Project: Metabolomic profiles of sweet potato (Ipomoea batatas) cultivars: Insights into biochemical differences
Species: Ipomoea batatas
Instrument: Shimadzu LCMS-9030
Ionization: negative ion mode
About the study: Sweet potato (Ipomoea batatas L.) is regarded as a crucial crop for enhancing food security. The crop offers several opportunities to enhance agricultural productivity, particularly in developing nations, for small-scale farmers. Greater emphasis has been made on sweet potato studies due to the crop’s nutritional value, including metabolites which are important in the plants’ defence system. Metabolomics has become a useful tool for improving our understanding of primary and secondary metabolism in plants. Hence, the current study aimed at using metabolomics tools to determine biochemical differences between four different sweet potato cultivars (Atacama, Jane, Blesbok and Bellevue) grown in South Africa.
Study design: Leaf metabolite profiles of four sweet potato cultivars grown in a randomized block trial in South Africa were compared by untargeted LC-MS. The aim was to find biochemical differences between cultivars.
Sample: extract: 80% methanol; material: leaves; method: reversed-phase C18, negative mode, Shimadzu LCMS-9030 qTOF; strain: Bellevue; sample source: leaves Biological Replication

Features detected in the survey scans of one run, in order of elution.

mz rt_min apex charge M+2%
409.3119 8.48 1.6e3 1 -
423.9981 8.48 1.4e3 - -
424.1591 8.48 1.1e3 - -
740.5702 8.49 2.7e3 - -
423.6124 8.49 1.9e3 - -
423.6405 8.49 9.4e2 - -
778.5469 8.49 2.4e3 - -
115.9203 8.49 3.3e3 - -
457.3728 8.49 2.5e3 - -
423.9169 8.50 1.3e3 - -
447.3590 8.50 1.1e3 - -
741.5734 8.51 1.5e3 - -
423.6033 8.52 1.6e3 - -
341.2704 8.52 1.5e3 - -
583.3179 8.52 9.2e2 - -
423.8382 8.53 1.5e3 - -
321.2111 8.53 1.1e3 - -
424.3492 8.53 1.2e3 - -
985.6138 8.53 9.0e2 - -
423.7449 8.55 1.7e3 - -
423.5794 8.55 1.5e3 - -
423.6350 8.55 1.4e3 - -
437.2680 8.55 1.1e3 - -
508.2296 8.56 1.4e3 - -
695.2031 8.56 8.7e2 - -
577.1869 8.56 1.9e3 1 -
651.4592 8.56 1.4e3 - -
423.7618 8.56 1.3e3 - -
470.1990 8.56 1.1e3 - -
412.1932 8.57 1.9e3 - -
423.6567 8.57 1.1e3 - -
560.2315 8.57 1.3e3 - -
483.2093 8.57 1.2e3 - -
481.2115 8.57 2.5e3 - -
424.0136 8.57 1.8e3 - -
627.2154 8.57 1.7e3 1 -
425.1140 8.57 1.2e3 - -
423.4124 8.58 2.6e3 - -
402.1644 8.58 1.8e3 - -
423.4821 8.58 1.6e3 - -
431.1959 8.58 1.6e3 - -
423.6278 8.58 1.4e3 - -
424.3825 8.58 3.0e3 - -
650.4602 8.58 1.9e3 - -
424.3974 8.58 1.9e3 - -
423.1615 8.58 1.1e3 - -
541.2328 8.58 9.2e2 - -
506.1754 8.58 9.3e2 - -
423.8971 8.59 1.4e3 - -
423.8059 8.59 1.1e3 - -
423.8246 8.59 1.4e3 - -
423.6546 8.60 9.9e2 - -
449.4257 8.60 9.4e2 - -
423.1949 8.60 1.6e3 - -
423.8544 8.60 1.3e3 - -
423.8875 8.60 9.9e2 - -
449.5919 8.61 9.1e2 - -
449.3678 8.61 8.8e2 - -
423.9183 8.61 1.6e3 - -
449.4421 8.62 9.3e2 - -
423.6017 8.62 9.5e2 3 -
424.3493 8.63 1.7e3 - -
457.3335 8.63 1.5e3 - -
874.5283 8.63 2.5e3 - -
423.8662 8.63 1.4e3 - -
450.3842 8.64 2.4e3 - -
449.4737 8.64 9.0e2 - -
449.9037 8.64 1.8e3 - -
550.1970 8.64 1.6e3 - -
895.5106 8.65 3.6e3 - -
423.7060 8.65 1.6e3 - -
281.2489 8.65 2.3e3 - -
569.2274 8.65 1.1e3 - -
423.7485 8.65 1.1e3 - -
449.6614 8.65 9.4e2 - -
449.7710 8.65 1.4e3 - -
403.2863 8.65 1.1e3 - -
450.6636 8.65 9.6e2 - -
255.1475 8.65 9.1e2 - -
875.5327 8.65 8.9e2 - -
450.6768 8.66 1.7e3 - -
547.2453 8.66 1.6e3 - -
585.2437 8.66 2.5e3 - -
793.5166 8.66 2.0e3 - -
896.5142 8.66 1.7e3 1 -
603.2028 8.66 1.2e3 - -
423.6024 8.66 1.1e3 - -
424.3680 8.66 2.5e3 - -
711.4944 8.66 1.3e3 - -
424.3815 8.67 2.2e3 - -
423.6835 8.67 1.3e3 - -
449.5979 8.67 1.0e3 - -
922.5298 8.67 9.7e2 - -
449.7223 8.67 1.8e3 - -
449.8113 8.67 1.3e3 3 -
449.5419 8.67 1.2e3 - -
449.5601 8.67 9.5e2 - -
450.7596 8.67 9.4e2 - -
424.3986 8.67 1.3e3 - -
921.5258 8.68 2.0e3 - -
449.9499 8.68 1.6e3 - -
449.6379 8.68 1.1e3 3 -
589.1860 8.68 8.9e2 - -
899.5436 8.68 1.6e3 - -
450.6091 8.68 9.8e2 2 -
450.8123 8.69 1.7e3 - -
423.4749 8.69 1.1e3 - -
450.8423 8.69 1.1e3 - -
255.1742 8.69 2.0e3 - -
452.2765 8.69 1.9e3 - -
449.9318 8.69 1.9e3 1 -
449.9999 8.69 1.6e3 - -
449.7936 8.69 1.3e3 - -
449.5786 8.69 1.2e3 - -
450.7106 8.69 1.1e3 - -
423.4519 8.69 1.1e3 - -
423.5625 8.69 9.6e2 - -
507.2262 8.70 1.9e3 - -
423.5778 8.70 1.6e3 - -
450.6376 8.70 1.2e3 2 -
449.9864 8.70 1.2e3 - -
551.1955 8.70 1.1e3 - -
450.1218 8.70 1.2e3 - -
449.7083 8.70 9.6e2 - -
450.5314 8.70 1.0e3 - -
509.2246 8.70 8.8e2 - -
450.8766 8.70 8.8e2 - -
518.2595 8.71 3.6e3 - -
424.3664 8.71 1.3e3 - -
423.8456 8.71 1.2e3 - -
449.7862 8.71 1.2e3 - -
450.4019 8.71 3.0e3 - -
653.2311 8.71 1.2e3 - -
449.7350 8.72 1.6e3 - -
450.7361 8.72 1.1e3 - -
450.7854 8.72 1.0e3 - -
424.1973 8.72 1.0e3 - -
966.3934 8.73 2.1e3 - -
962.3969 8.73 1.9e3 - -
450.4189 8.73 1.7e3 - -
449.8754 8.73 1.6e3 - -
423.4662 8.73 1.2e3 - -
424.3539 8.73 1.5e3 - -
449.7603 8.73 1.2e3 - -
960.3991 8.73 1.1e3 - -
583.3168 8.74 9.1e2 - -
449.5042 8.74 1.7e3 - -
968.3915 8.74 1.2e3 - -
449.8885 8.74 1.2e3 - -
449.7109 8.74 1.1e3 - -
423.3761 8.74 2.5e3 - -
964.3952 8.75 2.6e3 - -
449.5209 8.75 1.2e3 - -
449.9526 8.75 1.1e3 - -
450.3929 8.76 2.3e3 - -
794.5197 8.76 1.0e3 - -
998.3735 8.76 1.5e3 - -
144.9232 8.77 8.9e2 - -
449.3962 8.77 2.9e3 - -
515.3541 8.77 1.3e3 - -
395.2262 8.78 1.1e3 1 -
450.3824 8.79 1.6e3 - -
424.3751 8.79 9.6e2 - -
449.7399 8.80 8.8e2 - -
130.9438 8.82 1.3e3 - -
450.4013 8.83 2.1e3 - -
449.8738 8.84 1.1e3 - -
449.5500 8.84 1.3e3 - -
822.5476 8.84 1.7e3 1 -
411.2913 8.85 1.5e3 - -
821.5446 8.86 3.4e3 - -
450.4001 8.86 2.6e3 - -
281.1852 8.87 2.0e3 - -
811.5153 8.89 1.3e3 1 -
450.3865 8.89 1.9e3 - -
341.3065 8.89 1.2e3 - -
449.4956 8.89 9.3e2 - -
480.3107 8.90 2.6e3 1 -
449.9864 8.90 9.0e2 - -
450.4165 8.90 9.9e2 - -
449.5382 8.92 1.2e3 - -
281.1851 8.94 1.3e3 - -
468.2973 9.02 1.0e3 - -
432.4550 9.02 8.8e2 - -
473.1796 9.03 1.5e3 - -
469.2921 9.03 1.2e3 - -
531.2431 9.03 3.2e3 1 -
467.2942 9.03 2.8e3 - -
499.3049 9.03 1.0e3 - -
433.2366 9.04 1.1e3 - -
437.2680 9.07 1.7e3 - -
462.3318 9.08 8.9e2 - -
431.4345 9.10 1.7e3 - -
816.5046 9.10 9.5e2 - -
709.3379 9.11 1.1e3 - -
449.3812 9.11 1.2e3 - -
461.3283 9.12 2.8e3 - -
543.2716 9.12 1.2e3 - -
431.2209 9.14 1.2e3 - -
477.2898 9.14 9.8e2 - -
